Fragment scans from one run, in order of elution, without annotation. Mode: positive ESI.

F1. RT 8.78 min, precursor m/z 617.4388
Mz 131.088 | i 3; Mz 161.131 | i 3; Mz 183.060 | i 5; Mz 199.148 | i 5; Mz 233.150 | i 4; Mz 249.108 | i 4; Mz 279.152 | i 3; Mz 299.279 | i 4; Mz 331.151 | i 3; Mz 333.166 | i 26; Mz 334.172 | i 3; Mz 361.202 | i 6; Mz 361.236 | i 3; Mz 409.346 | i 4; Mz 411.366 | i 5; Mz 547.438 | i 3; Mz 615.425 | i 7; Mz 617.437 | i 100

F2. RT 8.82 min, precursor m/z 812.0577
Mz 87.044 | i 100; Mz 115.074 | i 15; Mz 117.091 | i 27; Mz 145.083 | i 15; Mz 157.119 | i 20; Mz 175.133 | i 13; Mz 183.099 | i 14; Mz 203.129 | i 44; Mz 227.130 | i 20; Mz 261.169 | i 18; Mz 313.276 | i 22; Mz 437.249 | i 14; Mz 457.274 | i 16; Mz 625.452 | i 15; Mz 634.580 | i 15; Mz 652.587 | i 20; Mz 809.592 | i 21; Mz 810.554 | i 19

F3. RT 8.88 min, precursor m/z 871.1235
Mz 99.079 | i 33; Mz 101.070 | i 36; Mz 115.075 | i 40; Mz 117.092 | i 77; Mz 175.132 | i 100; Mz 221.119 | i 36; Mz 233.177 | i 68; Mz 275.201 | i 29; Mz 291.219 | i 46; Mz 329.159 | i 40; Mz 389.251 | i 36; Mz 447.292 | i 30; Mz 561.405 | i 31; Mz 564.379 | i 37; Mz 619.410 | i 31; Mz 661.463 | i 37; Mz 737.491 | i 36; Mz 869.596 | i 48

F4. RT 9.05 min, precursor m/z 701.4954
Mz 123.041 | i 8; Mz 124.088 | i 12; Mz 177.123 | i 10; Mz 233.073 | i 9; Mz 233.174 | i 8; Mz 245.138 | i 10; Mz 263.119 | i 9; Mz 297.093 | i 7; Mz 331.144 | i 8; Mz 417.223 | i 56; Mz 419.233 | i 12; Mz 643.431 | i 26; Mz 644.426 | i 9; Mz 645.448 | i 8; Mz 698.486 | i 12; Mz 698.992 | i 18; Mz 699.486 | i 23; Mz 701.492 | i 100

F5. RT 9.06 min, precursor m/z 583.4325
Mz 95.083 | i 9; Mz 108.060 | i 5; Mz 109.100 | i 6; Mz 135.113 | i 6; Mz 146.107 | i 5; Mz 161.096 | i 9; Mz 299.161 | i 100; Mz 300.165 | i 27; Mz 301.223 | i 5; Mz 303.196 | i 6; Mz 308.301 | i 6; Mz 311.182 | i 6; Mz 327.189 | i 12; Mz 429.335 | i 5; Mz 559.365 | i 8; Mz 581.364 | i 7; Mz 581.441 | i 31; Mz 583.433 | i 49

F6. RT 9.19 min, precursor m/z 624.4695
Mz 117.091 | i 10; Mz 133.104 | i 11; Mz 159.115 | i 9; Mz 195.101 | i 10; Mz 211.094 | i 100; Mz 212.099 | i 11; Mz 233.151 | i 9; Mz 313.278 | i 10; Mz 315.154 | i 13; Mz 341.208 | i 11; Mz 343.191 | i 9; Mz 367.224 | i 18; Mz 389.250 | i 14; Mz 395.364 | i 15; Mz 540.005 | i 12; Mz 622.032 | i 48; Mz 622.483 | i 9; Mz 624.471 | i 42

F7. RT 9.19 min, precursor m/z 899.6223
Mz 87.044 | i 65; Mz 117.092 | i 33; Mz 123.041 | i 22; Mz 145.086 | i 28; Mz 175.134 | i 31; Mz 203.126 | i 100; Mz 261.170 | i 23; Mz 291.215 | i 24; Mz 341.194 | i 21; Mz 417.251 | i 22; Mz 591.378 | i 21; Mz 593.463 | i 20; Mz 613.367 | i 28; Mz 708.456 | i 22; Mz 881.605 | i 27; Mz 897.145 | i 20; Mz 897.652 | i 39; Mz 899.629 | i 63

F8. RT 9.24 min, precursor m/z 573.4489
Mz 133.091 | i 10; Mz 163.152 | i 10; Mz 232.102 | i 9; Mz 261.146 | i 100; Mz 261.227 | i 10; Mz 262.150 | i 27; Mz 273.153 | i 10; Mz 275.085 | i 9; Mz 275.164 | i 9; Mz 285.191 | i 10; Mz 289.177 | i 31; Mz 291.185 | i 14; Mz 293.135 | i 9; Mz 325.184 | i 9; Mz 411.363 | i 24; Mz 412.367 | i 17; Mz 571.429 | i 17; Mz 573.447 | i 58

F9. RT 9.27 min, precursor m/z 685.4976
Mz 227.134 | i 12; Mz 243.131 | i 15; Mz 261.154 | i 7; Mz 345.235 | i 8; Mz 360.017 | i 7; Mz 375.213 | i 8; Mz 399.215 | i 17; Mz 401.228 | i 100; Mz 402.232 | i 22; Mz 403.245 | i 17; Mz 405.247 | i 7; Mz 429.263 | i 10; Mz 527.404 | i 7; Mz 541.411 | i 7; Mz 617.473 | i 7; Mz 671.492 | i 7; Mz 683.482 | i 30; Mz 685.497 | i 74

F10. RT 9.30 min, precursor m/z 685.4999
Mz 133.095 | i 6; Mz 151.109 | i 7; Mz 155.104 | i 5; Mz 243.178 | i 5; Mz 247.088 | i 6; Mz 249.147 | i 5; Mz 301.176 | i 12; Mz 361.195 | i 5; Mz 375.207 | i 7; Mz 399.214 | i 16; Mz 401.228 | i 100; Mz 402.234 | i 30; Mz 403.184 | i 5; Mz 429.256 | i 8; Mz 431.259 | i 6; Mz 601.429 | i 6; Mz 683.484 | i 14; Mz 685.499 | i 46

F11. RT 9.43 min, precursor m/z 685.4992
Mz 109.101 | i 13; Mz 201.124 | i 13; Mz 249.109 | i 51; Mz 301.211 | i 17; Mz 371.215 | i 14; Mz 375.215 | i 14; Mz 377.240 | i 15; Mz 385.229 | i 14; Mz 391.249 | i 26; Mz 399.213 | i 17; Mz 401.228 | i 100; Mz 402.228 | i 42; Mz 403.243 | i 48; Mz 411.362 | i 19; Mz 427.284 | i 14; Mz 682.540 | i 15; Mz 683.496 | i 34; Mz 685.505 | i 62

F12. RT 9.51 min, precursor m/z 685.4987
Mz 101.072 | i 5; Mz 127.074 | i 4; Mz 167.105 | i 4; Mz 291.153 | i 6; Mz 327.227 | i 5; Mz 375.213 | i 5; Mz 377.228 | i 4; Mz 399.208 | i 5; Mz 401.228 | i 100; Mz 402.232 | i 37; Mz 403.242 | i 40; Mz 404.251 | i 5; Mz 443.354 | i 4; Mz 619.459 | i 4; Mz 645.442 | i 4; Mz 646.453 | i 4; Mz 683.483 | i 5; Mz 685.499 | i 47

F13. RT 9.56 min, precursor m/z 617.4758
Mz 181.119 | i 6; Mz 197.074 | i 6; Mz 209.079 | i 12; Mz 217.122 | i 7; Mz 227.175 | i 7; Mz 227.202 | i 8; Mz 237.112 | i 6; Mz 269.249 | i 6; Mz 305.173 | i 100; Mz 306.176 | i 31; Mz 311.179 | i 7; Mz 319.188 | i 11; Mz 320.190 | i 8; Mz 331.177 | i 5; Mz 368.944 | i 5; Mz 615.456 | i 11; Mz 615.582 | i 11; Mz 617.475 | i 32

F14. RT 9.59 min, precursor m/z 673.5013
Mz 117.093 | i 8; Mz 135.076 | i 8; Mz 329.157 | i 10; Mz 331.147 | i 10; Mz 333.166 | i 44; Mz 334.174 | i 8; Mz 359.182 | i 8; Mz 359.220 | i 22; Mz 361.198 | i 9; Mz 361.234 | i 21; Mz 386.238 | i 14; Mz 387.246 | i 11; Mz 389.228 | i 24; Mz 613.486 | i 8; Mz 641.936 | i 8; Mz 670.518 | i 9; Mz 671.515 | i 21; Mz 673.500 | i 100

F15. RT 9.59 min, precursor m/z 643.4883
Mz 109.104 | i 10; Mz 133.086 | i 12; Mz 255.163 | i 9; Mz 263.161 | i 12; Mz 303.167 | i 14; Mz 317.172 | i 100; Mz 318.175 | i 48; Mz 331.191 | i 12; Mz 333.203 | i 11; Mz 345.213 | i 10; Mz 345.239 | i 10; Mz 357.202 | i 10; Mz 359.220 | i 9; Mz 361.237 | i 19; Mz 545.450 | i 9; Mz 641.482 | i 16; Mz 641.923 | i 11; Mz 643.488 | i 56

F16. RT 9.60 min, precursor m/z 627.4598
Mz 131.090 | i 10; Mz 139.072 | i 10; Mz 151.114 | i 14; Mz 244.180 | i 12; Mz 255.125 | i 10; Mz 299.156 | i 11; Mz 301.176 | i 15; Mz 309.169 | i 11; Mz 317.168 | i 22; Mz 319.187 | i 100; Mz 329.204 | i 14; Mz 340.346 | i 20; Mz 343.231 | i 15; Mz 344.239 | i 11; Mz 345.207 | i 30; Mz 624.464 | i 10; Mz 625.305 | i 12; Mz 625.504 | i 20

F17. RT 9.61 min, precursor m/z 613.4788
Mz 119.084 | i 12; Mz 131.035 | i 7; Mz 131.067 | i 8; Mz 139.114 | i 10; Mz 209.113 | i 10; Mz 217.156 | i 8; Mz 243.141 | i 8; Mz 301.176 | i 100; Mz 302.181 | i 22; Mz 319.192 | i 13; Mz 329.209 | i 26; Mz 330.161 | i 7; Mz 330.215 | i 8; Mz 408.238 | i 7; Mz 411.358 | i 13; Mz 611.304 | i 12; Mz 611.462 | i 14; Mz 613.478 | i 45

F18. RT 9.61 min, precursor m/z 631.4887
Mz 124.088 | i 3; Mz 143.045 | i 2; Mz 177.142 | i 2; Mz 223.092 | i 3; Mz 255.118 | i 3; Mz 259.166 | i 3; Mz 307.189 | i 4; Mz 317.169 | i 3; Mz 319.134 | i 4; Mz 319.187 | i 100; Mz 320.190 | i 22; Mz 321.189 | i 6; Mz 345.205 | i 3; Mz 348.222 | i 3; Mz 628.505 | i 2; Mz 628.743 | i 3; Mz 629.470 | i 7; Mz 631.491 | i 21

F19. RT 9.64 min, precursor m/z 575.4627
Mz 114.064 | i 6; Mz 159.118 | i 6; Mz 185.136 | i 6; Mz 201.858 | i 7; Mz 213.221 | i 6; Mz 223.092 | i 6; Mz 223.128 | i 9; Mz 227.202 | i 8; Mz 235.128 | i 100; Mz 236.134 | i 19; Mz 237.139 | i 5; Mz 253.141 | i 8; Mz 289.176 | i 10; Mz 311.181 | i 9; Mz 331.291 | i 6; Mz 443.338 | i 6; Mz 573.444 | i 18; Mz 575.459 | i 19

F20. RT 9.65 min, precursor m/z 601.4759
Mz 107.066 | i 3; Mz 121.105 | i 4; Mz 133.090 | i 4; Mz 141.094 | i 4; Mz 151.011 | i 4; Mz 261.145 | i 100; Mz 262.148 | i 26; Mz 269.135 | i 4; Mz 275.164 | i 6; Mz 289.176 | i 8; Mz 290.179 | i 8; Mz 337.164 | i 4; Mz 343.198 | i 5; Mz 343.227 | i 6; Mz 347.215 | i 5; Mz 542.425 | i 4; Mz 598.481 | i 4; Mz 601.479 | i 49

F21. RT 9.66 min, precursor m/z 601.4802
Mz 120.086 | i 4; Mz 177.091 | i 3; Mz 181.083 | i 4; Mz 251.131 | i 3; Mz 261.145 | i 100; Mz 262.150 | i 18; Mz 263.154 | i 5; Mz 264.155 | i 3; Mz 275.160 | i 6; Mz 293.171 | i 4; Mz 343.223 | i 5; Mz 344.234 | i 4; Mz 445.371 | i 5; Mz 541.431 | i 3; Mz 599.460 | i 5; Mz 599.530 | i 5; Mz 599.794 | i 3; Mz 601.479 | i 27

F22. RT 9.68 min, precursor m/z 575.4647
Mz 85.063 | i 8; Mz 97.065 | i 6; Mz 109.104 | i 7; Mz 150.129 | i 7; Mz 175.149 | i 6; Mz 223.057 | i 6; Mz 225.075 | i 6; Mz 229.196 | i 8; Mz 233.115 | i 11; Mz 235.131 | i 100; Mz 236.133 | i 14; Mz 261.148 | i 11; Mz 275.135 | i 6; Mz 347.266 | i 7; Mz 373.198 | i 8; Mz 435.144 | i 7; Mz 573.445 | i 12; Mz 575.464 | i 13

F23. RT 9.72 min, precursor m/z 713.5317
Mz 191.106 | i 11; Mz 301.172 | i 10; Mz 309.151 | i 10; Mz 319.191 | i 9; Mz 373.197 | i 10; Mz 375.174 | i 9; Mz 387.206 | i 9; Mz 399.215 | i 19; Mz 400.217 | i 10; Mz 401.230 | i 100; Mz 402.230 | i 35; Mz 403.241 | i 26; Mz 404.250 | i 13; Mz 427.281 | i 10; Mz 429.263 | i 10; Mz 454.300 | i 9; Mz 711.514 | i 27; Mz 713.535 | i 67

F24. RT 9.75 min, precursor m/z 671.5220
Mz 243.133 | i 14; Mz 267.118 | i 19; Mz 276.167 | i 17; Mz 294.197 | i 17; Mz 301.177 | i 25; Mz 333.167 | i 18; Mz 359.221 | i 24; Mz 361.232 | i 14; Mz 385.239 | i 16; Mz 387.249 | i 100; Mz 388.254 | i 27; Mz 389.233 | i 19; Mz 555.438 | i 38; Mz 556.435 | i 21; Mz 669.413 | i 17; Mz 669.507 | i 24; Mz 669.587 | i 15; Mz 671.520 | i 82

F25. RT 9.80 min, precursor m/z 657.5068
Mz 137.130 | i 5; Mz 309.128 | i 4; Mz 317.172 | i 100; Mz 318.178 | i 15; Mz 319.181 | i 4; Mz 343.188 | i 7; Mz 343.228 | i 5; Mz 345.206 | i 4; Mz 345.240 | i 8; Mz 359.219 | i 9; Mz 361.234 | i 15; Mz 362.237 | i 6; Mz 373.235 | i 7; Mz 654.529 | i 5; Mz 655.425 | i 6; Mz 655.489 | i 9; Mz 655.524 | i 8; Mz 657.506 | i 42

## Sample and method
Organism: Homo sapiens
MS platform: maXis
Side: Right
Extract: methanol 100%
Clinical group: transplant recipients, chronic illness
Method: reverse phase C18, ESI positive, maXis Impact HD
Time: lab visit
Treatment: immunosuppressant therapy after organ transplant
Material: hand skin swab
Title: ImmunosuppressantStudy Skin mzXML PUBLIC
